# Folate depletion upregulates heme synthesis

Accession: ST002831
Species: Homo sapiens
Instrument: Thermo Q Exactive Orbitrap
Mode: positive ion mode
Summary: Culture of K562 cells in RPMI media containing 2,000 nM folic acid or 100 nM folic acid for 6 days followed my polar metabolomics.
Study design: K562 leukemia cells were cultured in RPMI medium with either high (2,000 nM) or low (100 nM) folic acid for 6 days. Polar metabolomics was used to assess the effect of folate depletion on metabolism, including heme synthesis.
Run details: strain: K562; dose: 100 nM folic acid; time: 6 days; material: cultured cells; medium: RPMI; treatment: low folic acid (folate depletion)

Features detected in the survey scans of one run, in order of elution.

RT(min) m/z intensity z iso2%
8.24 189.037 3.5e5 - -
8.24 171.040 3.5e5 - -
8.24 377.082 3.2e5 - -
8.24 296.097 3.0e5 - -
8.24 185.127 3.0e5 - -
8.24 201.051 2.9e5 - -
8.24 255.098 2.6e5 - -
8.24 173.021 2.6e5 - -
8.24 348.056 2.6e5 - -
8.24 264.071 2.6e5 - -
8.24 230.077 2.5e5 - -
8.24 345.093 1.9e5 - -
8.24 98.984 1.8e5 - -
8.24 222.097 1.8e5 - -
8.24 405.114 1.6e5 - -
8.24 302.098 1.5e5 - -
8.24 350.072 1.5e5 - -
8.24 221.113 1.5e5 - -
8.24 171.029 1.5e5 - -
8.24 373.088 1.4e5 - -
8.24 343.077 1.4e5 - -
8.24 188.056 1.4e5 - -
8.24 101.107 1.3e5 - -
8.24 196.061 1.3e5 - -
8.24 389.119 1.3e5 - -
8.24 326.050 1.3e5 - -
8.24 324.092 1.2e5 - -
8.24 284.087 1.1e5 - -
8.24 311.088 1.1e5 - -
8.24 406.132 1.0e5 - -
8.24 473.105 1.0e5 - -
8.24 330.081 9.9e4 - -
8.24 395.093 9.6e4 - -
8.28 311.029 1.3e6 1 -
8.28 319.009 1.2e6 - -
8.28 447.066 9.2e5 1 -
8.28 234.077 8.6e5 - -
8.28 215.019 8.6e5 - -
8.28 302.053 7.8e5 - -
8.28 332.064 6.0e5 - -
8.28 337.020 5.8e5 - -
8.28 143.045 5.2e5 - -
8.28 245.077 5.0e5 - -
8.28 297.027 4.9e5 - -
8.28 360.056 4.9e5 - -
8.28 150.076 4.3e5 - -
8.28 243.061 4.1e5 - -
8.28 431.089 3.9e5 - -
8.28 403.128 3.9e5 - -
8.28 154.071 3.2e5 - -
8.28 218.048 3.0e5 - -
8.28 297.040 2.9e5 - -
8.28 333.093 2.8e5 - -
8.28 271.093 2.6e5 - -
8.28 272.088 2.3e5 - -
8.28 352.055 2.2e5 - -
8.28 137.045 2.1e5 - -
8.28 390.066 1.8e5 - -
8.28 334.983 1.8e5 - -
8.28 455.047 1.7e5 - -
8.28 125.035 1.7e5 - -
8.28 326.098 1.7e5 - -
8.28 491.116 1.6e5 - -
8.28 346.077 1.6e5 - -
8.28 318.027 1.6e5 - -
8.28 336.082 1.6e5 - -
8.28 251.007 1.5e5 - -
8.28 369.094 1.3e5 - -
8.28 223.027 1.3e5 - -
8.28 321.093 1.3e5 - -
8.28 263.087 1.3e5 - -
8.28 404.083 1.3e5 - -
8.28 206.103 1.2e5 - -
8.28 236.059 1.2e5 - -
8.28 347.109 1.1e5 - -
8.28 177.088 1.1e5 - -
8.28 356.098 1.1e5 - -
8.28 301.103 1.1e5 - -
8.28 293.098 1.1e5 - -
8.28 315.038 1.0e5 - -
8.28 273.061 1.0e5 - -
8.28 375.103 1.0e5 - -
8.28 242.114 9.5e4 - -
8.32 264.108 8.7e5 - -
8.32 319.023 6.4e5 - -
8.32 269.027 5.9e5 - -
8.32 305.098 4.9e5 - -
8.32 122.027 4.9e5 - -
8.32 401.119 3.3e5 - -
8.32 174.076 2.3e5 - -
8.32 317.033 2.1e5 - -
8.32 330.130 1.9e5 - -
8.32 132.102 1.9e5 - -
8.32 272.039 1.7e5 - -
8.32 251.022 1.6e5 - -
8.32 216.087 1.5e5 - -
8.32 133.061 1.4e5 - -
8.32 237.000 1.3e5 - -
8.32 329.098 1.3e5 - -
8.32 280.103 1.2e5 - -
8.32 361.124 1.1e5 - -
8.32 382.038 9.6e4 - -
8.32 399.103 9.2e4 - -
8.35 205.068 9.8e5 - -
8.35 231.098 5.3e5 - -
8.35 313.067 3.2e5 - -
8.35 201.016 3.1e5 - -
8.35 269.076 2.4e5 - -
8.35 90.055 2.3e5 - -
8.35 138.030 2.2e5 - -
8.35 157.061 2.1e5 - -
8.35 415.135 2.0e5 - -
8.35 239.066 1.8e5 - -
8.35 237.051 1.6e5 - -
8.35 316.188 1.3e5 - -
8.35 424.101 1.2e5 - -
8.39 325.031 5.7e5 - -
8.39 148.061 5.2e5 - -
8.39 181.009 5.2e5 - -
8.39 147.077 3.2e5 - -
8.39 241.046 2.1e5 - -
8.39 324.035 1.4e5 - -
8.42 353.059 1.1e6 - -
8.42 284.076 9.7e5 - -
8.42 192.087 6.2e5 - -
8.42 234.097 5.4e5 - -
8.42 322.106 4.4e5 - -
8.42 236.113 2.8e5 - -
8.42 270.061 2.5e5 - -
8.42 283.092 2.2e5 - -
8.42 218.114 1.9e5 - -
8.42 227.066 1.9e5 - -
8.42 194.991 1.9e5 - -
8.42 242.077 1.3e5 - -
8.42 318.093 9.8e4 - -
8.44 308.091 1.0e6 - -
8.46 220.082 1.4e6 - -
8.46 281.068 1.0e6 1 -
8.46 166.071 8.7e5 - -
8.46 202.071 8.5e5 - -
8.46 277.103 8.5e5 - -
8.46 130.050 8.1e5 - -
8.46 258.061 6.7e5 - -
8.46 173.056 6.4e5 - -
8.46 397.145 6.1e5 - -
8.46 314.085 5.9e5 - -
8.46 287.087 5.8e5 - -
8.46 491.145 5.7e5 - -
8.46 326.125 5.4e5 - -
8.46 231.049 5.2e5 - -
8.46 231.061 5.1e5 - -
8.46 190.071 5.0e5 - -
8.46 158.045 5.0e5 - -
8.46 259.093 4.2e5 - -
8.46 214.035 4.2e5 - -
8.46 194.066 3.9e5 - -
8.46 235.062 3.9e5 - -
8.46 350.101 3.9e5 - -
8.46 256.093 3.9e5 - -
8.46 172.061 3.7e5 - -
8.46 263.000 3.5e5 - -
8.46 161.056 3.4e5 - -
8.46 286.056 3.3e5 - -
8.46 215.066 3.2e5 - -
8.46 312.083 3.1e5 - -
8.46 261.072 3.1e5 - -
8.46 303.082 3.0e5 - -
8.46 263.057 3.0e5 - -
8.46 246.061 2.9e5 - -
8.46 256.045 2.9e5 - -
8.46 183.029 2.8e5 - -
8.46 242.030 2.8e5 - -
8.46 273.072 2.6e5 - -
8.46 146.045 2.6e5 - -
8.46 280.071 2.6e5 - -
8.46 274.056 2.5e5 - -
8.46 301.056 2.5e5 - -
8.46 183.077 2.4e5 - -
8.46 262.092 2.3e5 - -
8.46 213.040 2.3e5 - -
8.46 226.180 2.2e5 - -
8.46 291.071 2.2e5 - -
8.46 352.088 2.2e5 - -
8.46 351.104 2.2e5 - -
8.46 189.051 2.1e5 - -
8.46 184.061 2.1e5 - -
8.46 306.082 2.1e5 - -
8.46 255.061 2.0e5 - -
8.46 362.072 2.0e5 - -
8.46 288.071 2.0e5 - -
8.46 154.014 2.0e5 - -
8.46 291.082 2.0e5 - -
8.46 257.066 2.0e5 - -
8.46 278.087 1.9e5 - -
8.46 241.082 1.8e5 - -
8.46 285.072 1.8e5 - -
8.46 198.040 1.7e5 - -
8.46 384.114 1.7e5 - -
8.46 201.040 1.6e5 - -
8.46 187.035 1.6e5 - -
